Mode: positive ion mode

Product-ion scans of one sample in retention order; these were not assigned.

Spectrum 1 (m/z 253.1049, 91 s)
{55.0184, 9}, {55.0549, 11}, {57.0341, 9}, {70.0656, 9}, {72.0812, 19}, {101.0600, 20}, {109.0651, 7}, {123.0919, 10}, {136.0763, 18}, {154.0868, 21}, {207.0656, 11}, {208.0974, 12}, {229.9287, 12}, {236.0921, 20}, {236.1280, 8}, {237.1243, 8}, {242.8070, 7}, {253.1047, 100}

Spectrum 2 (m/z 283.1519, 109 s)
{70.0654, 6}, {81.0700, 6}, {84.0445, 4}, {89.0598, 12}, {99.0441, 12}, {107.0855, 4}, {121.1010, 4}, {123.0806, 4}, {125.0604, 4}, {159.9807, 4}, {164.9303, 5}, {165.1024, 4}, {192.1552, 4}, {217.1133, 4}, {239.0601, 5}, {243.0543, 6}, {244.9942, 4}, {283.1516, 100}

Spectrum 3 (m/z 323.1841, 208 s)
{81.0701, 21}, {85.0649, 24}, {93.0700, 26}, {95.0856, 21}, {97.0649, 26}, {99.0441, 35}, {101.0598, 26}, {107.0857, 24}, {109.0649, 31}, {111.0806, 23}, {113.0598, 28}, {121.1014, 26}, {123.0806, 24}, {135.0807, 24}, {153.0911, 22}, {163.1117, 23}, {180.1384, 28}, {323.1836, 100}

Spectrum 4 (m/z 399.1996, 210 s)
{59.0496, 20}, {86.0965, 15}, {95.0491, 10}, {99.0441, 19}, {101.0599, 9}, {109.0649, 9}, {111.0442, 10}, {123.0806, 11}, {127.0755, 8}, {129.0549, 10}, {131.0705, 17}, {153.0910, 9}, {165.0910, 13}, {183.1018, 13}, {195.1132, 10}, {347.1853, 21}, {365.1952, 14}, {399.1990, 100}
